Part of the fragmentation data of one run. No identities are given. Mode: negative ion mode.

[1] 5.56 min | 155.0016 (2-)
        MZ        I %
=====================
   59.0132         16
   72.9927         40
   95.0499          7
   96.9602         33
   98.0010         10
  111.0815         32
  113.0606         32
  136.0921          7
  137.9833         15
  155.0025        100

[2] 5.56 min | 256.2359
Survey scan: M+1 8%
        MZ        I %
=====================
  256.2362        100

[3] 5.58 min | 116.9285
        MZ        I %
=====================
   73.0291          1
   99.9258         10
  116.9285        100

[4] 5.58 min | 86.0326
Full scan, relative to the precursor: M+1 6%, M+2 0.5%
        MZ        I %
=====================
   63.9266          1
   68.5437          1
   83.6974          1
   84.3652          1
   86.0326        100

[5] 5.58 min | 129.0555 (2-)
        MZ        I %
=====================
   85.0292        100

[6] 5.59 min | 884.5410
        MZ        I %
=====================
   78.9587         43
   96.9695         16
  152.9959         48
  223.0013         20
  241.0118        100
  281.2485         84
  282.2518         58
  283.2643         14
  303.2330         57
  304.2363         41

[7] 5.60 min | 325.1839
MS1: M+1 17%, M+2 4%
        MZ        I %
=====================
  151.0013          3
  183.0122          4
  184.0203          1
  258.0120          1
  299.0123          3
  325.1843        100

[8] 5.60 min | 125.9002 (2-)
        MZ        I %
=====================
   56.9798         10
   57.9751          7
   83.9910          2
  125.8998        100

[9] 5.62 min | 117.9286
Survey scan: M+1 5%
        MZ        I %
=====================
  100.9258          9
  117.9287        100

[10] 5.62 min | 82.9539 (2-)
        MZ        I %
=====================
   66.9587          4
   82.9539        100

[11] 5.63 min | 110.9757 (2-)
        MZ        I %
=====================
   79.9570          9
   80.9649          1
   95.9522          2
  110.9757        100

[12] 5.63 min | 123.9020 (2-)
        MZ        I %
=====================
   74.1497          1
   79.9570          2
  123.9020        100

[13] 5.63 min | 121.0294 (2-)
        MZ        I %
=====================
   76.1960          1
   76.9698          1
   88.0049          1
   93.0344          3
   96.1413          1
  121.0295        100
  123.2943          1

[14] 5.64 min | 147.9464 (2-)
        MZ        I %
=====================
  103.9567        100
  147.9464          7

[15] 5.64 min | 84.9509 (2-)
        MZ        I %
=====================
   68.9558          4
   84.9509        100

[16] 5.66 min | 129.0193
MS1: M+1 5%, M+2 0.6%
        MZ        I %
=====================
   85.0293        100
  129.0194         12

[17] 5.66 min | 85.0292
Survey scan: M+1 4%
        MZ        I %
=====================
   68.9557          1
   85.0293        100

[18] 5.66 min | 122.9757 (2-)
        MZ        I %
=====================
   64.9697          2
   79.9570         49
   94.9807         48
  122.9758        100

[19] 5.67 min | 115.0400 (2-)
        MZ        I %
=====================
   59.0132          5
   71.0134          6
   71.0498        100
   97.0295         15
   97.9313         26
  115.0401         72

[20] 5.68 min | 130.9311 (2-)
        MZ        I %
=====================
   59.0132          5
   71.0497          2
   73.0291          6
   85.0292          8
   85.0656         15
   87.0449         75
  113.0245          4
  113.0608         13
  130.9312        100

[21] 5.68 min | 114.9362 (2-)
        MZ        I %
=====================
   59.0133          2
   71.0134          2
   71.0498         41
   97.0294          7
   97.9313          8
  114.9358        100

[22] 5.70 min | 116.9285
        MZ        I %
=====================
   99.9258         11
  116.9285        100

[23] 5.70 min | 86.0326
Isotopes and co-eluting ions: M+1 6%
        MZ        I %
=====================
   57.2671          2
   60.5427          2
   61.6181          2
   68.6026          2
   82.9044          2
   86.0326        100

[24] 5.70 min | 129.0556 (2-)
        MZ        I %
=====================
   85.0293        100

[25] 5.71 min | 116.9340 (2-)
        MZ        I %
=====================
   99.9257        100

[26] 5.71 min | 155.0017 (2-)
        MZ        I %
=====================
   59.0131         14
   72.9926         11
   91.6341         10
   94.2948         10
   96.9599         42
  111.0816         13
  116.1702          9
  133.3384         10
  143.7370          9
  155.0021        100

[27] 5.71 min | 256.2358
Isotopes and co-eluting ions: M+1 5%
        MZ        I %
=====================
  256.1552          1
  256.2362        100

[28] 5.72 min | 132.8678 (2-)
        MZ        I %
=====================
   71.7131          1
   72.1386          1
   75.0083          1
   85.0292          3
   86.9555          1
   88.7280          1
   98.6366          1
  107.2633          1
  132.8679        100
  141.6439          1

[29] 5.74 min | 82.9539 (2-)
        MZ        I %
=====================
   66.9587          4
   82.9539        100

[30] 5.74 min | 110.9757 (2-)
        MZ        I %
=====================
   79.9570          9
   80.9649          1
   95.9522          3
  110.9757        100

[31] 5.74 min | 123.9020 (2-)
        MZ        I %
=====================
   79.9570          1
  123.9020        100

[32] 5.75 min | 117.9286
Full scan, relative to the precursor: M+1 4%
        MZ        I %
=====================
  100.9259         11
  117.9287        100

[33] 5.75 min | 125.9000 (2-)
        MZ        I %
=====================
   56.9798          3
   57.9751          3
   83.9911          1
  125.8997        100

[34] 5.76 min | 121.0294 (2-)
        MZ        I %
=====================
   70.7366          1
   71.8474          1
   73.7822          1
   92.1962          1
   93.0345          2
  104.3526          1
  119.0589          1
  121.0295        100
  131.0339          1
  133.7584          1

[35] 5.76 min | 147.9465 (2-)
        MZ        I %
=====================
  103.9567        100
  147.9466          8

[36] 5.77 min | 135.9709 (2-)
        MZ        I %
=====================
   80.9648          6
  105.9602          2
  109.9420         47
  135.9710        100

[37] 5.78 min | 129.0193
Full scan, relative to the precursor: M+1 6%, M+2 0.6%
        MZ        I %
=====================
   85.0292        100
  129.0194         12

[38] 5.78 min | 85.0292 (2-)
        MZ        I %
=====================
   61.0547          1
   62.7555          1
   68.9558          3
   68.9630          1
   70.6262          1
   77.5135          1
   78.8497          1
   85.0292        100
   92.1326          1

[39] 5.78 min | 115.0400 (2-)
        MZ        I %
=====================
   71.0498        100
   97.0294         14
   97.9313          6
  115.0400         67

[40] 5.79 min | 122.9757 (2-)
        MZ        I %
=====================
   64.9697          3
   79.9570         52
   94.9807         51
  122.9758        100

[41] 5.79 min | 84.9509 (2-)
        MZ        I %
=====================
   68.9557          3
   84.9509        100

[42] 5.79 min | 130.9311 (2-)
        MZ        I %
=====================
   59.0132          2
   71.0497          2
   85.0292          4
   85.0656          9
   87.0450         42
  113.0245          2
  113.0608         12
  130.9312        100

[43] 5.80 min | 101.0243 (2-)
        MZ        I %
=====================
   57.0340         97
   59.1775         10
   69.0496          8
   75.8447          9
   90.6431         10
   94.1135         11
  101.0244        100
  104.6225          9
  108.3258          9
  109.0899          9

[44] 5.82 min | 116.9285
        MZ        I %
=====================
   99.9258         11
  116.9286        100

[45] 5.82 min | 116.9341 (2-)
        MZ        I %
=====================
   99.9258        100

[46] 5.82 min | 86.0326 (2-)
        MZ        I %
=====================
   53.5846          5
   61.4782          4
   65.4476          4
   70.2484          6
   72.4867          5
   81.4239          5
   83.2908          4
   86.0326        100
   94.7657          4
  103.5419          5

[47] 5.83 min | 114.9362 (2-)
        MZ        I %
=====================
   71.0498         83
   97.0294         12
   97.9312          3
  114.9365        100

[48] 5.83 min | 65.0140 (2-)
        MZ        I %
=====================
   64.0062          4
   65.0140        100

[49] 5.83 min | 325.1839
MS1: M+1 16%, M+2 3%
        MZ        I %
=====================
  133.0258          1
  151.0012          1
  171.9658          1
  183.0122          3
  200.7925          1
  218.9408          1
  242.2099          1
  325.1843        100

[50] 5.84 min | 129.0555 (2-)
        MZ        I %
=====================
   85.0293        100

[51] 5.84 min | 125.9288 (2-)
        MZ        I %
=====================
   56.9798          7
   57.9750          5
  125.9289        100

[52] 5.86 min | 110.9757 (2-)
        MZ        I %
=====================
   79.9570          9
   80.9649          1
   95.9522          2
  110.9757        100

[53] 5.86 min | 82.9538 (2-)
        MZ        I %
=====================
   66.9587          3
   82.9539        100

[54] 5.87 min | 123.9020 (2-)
        MZ        I %
=====================
   74.1481          1
   74.1502          1
   79.9570          1
  123.9020        100

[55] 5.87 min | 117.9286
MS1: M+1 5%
        MZ        I %
=====================
  100.9258          9
  117.9287        100

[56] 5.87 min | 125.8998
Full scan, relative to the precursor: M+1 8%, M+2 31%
        MZ        I %
=====================
   56.9798          1
   57.9751          1
  125.8998        100

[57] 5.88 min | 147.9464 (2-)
        MZ        I %
=====================
  103.9567        100
  147.9467          5

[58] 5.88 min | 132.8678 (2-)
        MZ        I %
=====================
   54.0796          1
   57.6334          1
   62.4050          1
   63.2380          1
   76.9940          1
   85.0294          2
  105.2154          1
  112.3397          1
  132.8678        100
  144.0534          1

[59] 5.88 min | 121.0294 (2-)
        MZ        I %
=====================
   50.0113          2
   58.4499          2
   59.6558          2
   59.8139          1
   74.6129          1
   84.2536          2
   91.1744          2
   93.0345          2
   98.1870          2
  121.0295        100

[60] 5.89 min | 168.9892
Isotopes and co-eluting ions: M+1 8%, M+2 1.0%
        MZ        I %
=====================
  130.8312          4
  134.8653          7
  136.0424          5
  168.9894        100

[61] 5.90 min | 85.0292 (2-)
        MZ        I %
=====================
   68.9558          6
   74.9792          1
   80.1393          1
   85.0292        100
   93.4497          1

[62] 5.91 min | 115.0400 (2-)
        MZ        I %
=====================
   71.0498        100
   97.0294         14
   97.9312          3
  115.0400         63

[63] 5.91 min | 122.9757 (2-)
        MZ        I %
=====================
   79.9570         53
   94.9807         49
  122.9758        100

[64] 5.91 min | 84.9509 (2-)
        MZ        I %
=====================
   68.9558          3
   84.9510        100

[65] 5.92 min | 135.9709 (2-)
        MZ        I %
=====================
   74.2437          1
   80.9649          5
  100.5469          1
  105.9602          1
  109.9420         28
  125.8642          1
  135.9710        100

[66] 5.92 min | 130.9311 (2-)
        MZ        I %
=====================
   59.0133          1
   71.0498          1
   85.0293          3
   85.0656          5
   87.0449         29
  113.0607          8
  130.9312        100

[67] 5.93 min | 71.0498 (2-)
        MZ        I %
=====================
   50.6634          4
   58.8035          5
   64.0997          5
   64.7589          5
   65.4264          6
   67.2306          6
   71.0498        100
   76.1449          6
   81.7787          5

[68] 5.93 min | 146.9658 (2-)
        MZ        I %
=====================
   57.9750         11
   61.9878        100

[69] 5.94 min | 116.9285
        MZ        I %
=====================
   99.9258         11
  116.9286        100

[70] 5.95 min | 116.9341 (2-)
        MZ        I %
=====================
   99.9258        100

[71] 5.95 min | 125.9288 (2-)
        MZ        I %
=====================
   56.9798          5
   57.9750          2
  125.9289        100

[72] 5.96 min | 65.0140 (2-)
        MZ        I %
=====================
   64.0062          3
   65.0140        100

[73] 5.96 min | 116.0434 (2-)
        MZ        I %
=====================
   71.0498         31
   72.0532        100
   98.0327         22
   99.9258         83
  116.0434         92

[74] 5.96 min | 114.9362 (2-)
        MZ        I %
=====================
   71.0498         99
   97.0294         13
  114.9364        100

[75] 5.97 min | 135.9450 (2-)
        MZ        I %
=====================
   80.9648         18
   95.7187          2
  105.9604          4
  109.9420         71
  135.9451        100

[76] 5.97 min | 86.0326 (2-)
        MZ        I %
=====================
   50.3672          8
   52.6692          8
   52.9052          7
   53.6227          8
   56.1045          7
   57.3606          8
   78.4062          8
   86.0327        100

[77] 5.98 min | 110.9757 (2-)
        MZ        I %
=====================
   79.9570          9
   80.9649          1
   95.9522          2
  110.9757        100

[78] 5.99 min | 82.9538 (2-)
        MZ        I %
=====================
   66.9587          4
   82.9539        100

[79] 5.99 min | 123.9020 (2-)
        MZ        I %
=====================
   79.9570          1
  123.9020        100

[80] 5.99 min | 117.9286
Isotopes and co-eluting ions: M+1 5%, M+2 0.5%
        MZ        I %
=====================
  100.9258         11
  117.9287        100

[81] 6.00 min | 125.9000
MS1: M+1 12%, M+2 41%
        MZ        I %
=====================
   56.9798          1
   57.9750          1
  125.8998        100

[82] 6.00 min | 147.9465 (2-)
        MZ        I %
=====================
  103.9567        100
  147.9467          6

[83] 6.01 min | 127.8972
        MZ        I %
=====================
   86.0245          1
   99.9316          1
  103.1426          1
  115.1167          1
  116.8777          1
  119.0837          1
  127.8973        100

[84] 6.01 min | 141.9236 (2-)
        MZ        I %
=====================
   59.0132         11
   60.0166         10
   99.9258        100
  109.9339         74
  141.9237         32

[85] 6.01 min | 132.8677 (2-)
        MZ        I %
=====================
   59.1239          2
   64.1041          2
   67.8695          2
   94.0468          2
   95.3864          2
  108.4419          2
  117.4866          2
  130.0218          2
  132.8679        100
  153.1458          2

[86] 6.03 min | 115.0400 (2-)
        MZ        I %
=====================
   71.0498        100
   97.0294         15
  115.0401         60

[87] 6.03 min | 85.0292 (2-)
        MZ        I %
=====================
   68.9558          5
   85.0293        100

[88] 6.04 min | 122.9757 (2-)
        MZ        I %
=====================
   64.9697          2
   79.9571         52
   94.9808         49
  122.9758        100

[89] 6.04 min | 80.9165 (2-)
        MZ        I %
=====================
   80.9165        100
   80.9649          2

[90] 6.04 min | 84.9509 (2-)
        MZ        I %
=====================
   68.9558          4
   84.9510        100

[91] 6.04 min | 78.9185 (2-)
        MZ        I %
=====================
   63.9619          1
   78.9186        100

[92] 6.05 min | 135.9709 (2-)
        MZ        I %
=====================
   59.0804          1
   62.6087          1
   66.2996          1
   80.9649          4
   85.5559          1
   95.8732          1
  105.9604          4
  107.7776          1
  109.9420         27
  135.9710        100

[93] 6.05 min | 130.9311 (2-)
        MZ        I %
=====================
   68.9978          1
   85.0292          3
   85.0656          6
   87.0449         27
  106.6601          1
  113.0243          2
  113.0608         10
  129.0895          2
  130.9312        100
  142.7024          1

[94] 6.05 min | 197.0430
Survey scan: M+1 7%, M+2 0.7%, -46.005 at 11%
        MZ        I %
=====================
   71.0498         10
  115.0400        100

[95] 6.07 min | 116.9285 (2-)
        MZ        I %
=====================
   99.9258         11
  116.9286        100

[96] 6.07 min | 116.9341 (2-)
        MZ        I %
=====================
   99.9258         81
  116.9340        100

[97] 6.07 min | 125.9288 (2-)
        MZ        I %
=====================
   56.9798          5
  125.9288        100

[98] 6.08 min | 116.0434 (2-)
        MZ        I %
=====================
   71.0498         20
   72.0532        100
   98.0328         14
   99.9257         65
  116.0434         67

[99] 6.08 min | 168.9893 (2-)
        MZ        I %
=====================
   65.2088          5
   80.9165         21
  104.0095          5
  134.8659          5
  142.0878          5
  145.7819          5
  150.2625          5
  153.3895          5
  168.9893        100
  171.2976          5

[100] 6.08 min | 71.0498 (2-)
        MZ        I %
=====================
   51.7670          5
   54.1650          5
   56.3990          5
   57.2733          5
   65.4987          4
   71.0498        100
   75.6115          5
   78.6926          5
   89.3977          6

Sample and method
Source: Mus musculus
Acquired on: Thermo Exactive Plus Orbitrap
Study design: Mouse bone marrow-derived macrophages were stimulated with LPS, cystine starvation, or both to study a lytic cell death driven by innate immune signaling and metabolic disruption. Polar metabolites were profiled by untargeted HILIC LC-MS in positive and negative modes.
Preparation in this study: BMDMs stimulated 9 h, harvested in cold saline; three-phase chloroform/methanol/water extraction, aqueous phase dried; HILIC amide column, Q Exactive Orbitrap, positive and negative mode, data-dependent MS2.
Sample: treatment: cystine starvation plus LPS; time: 9 h; method: HILIC, negative mode; material: bone marrow-derived macrophages; genotype: wild type
Data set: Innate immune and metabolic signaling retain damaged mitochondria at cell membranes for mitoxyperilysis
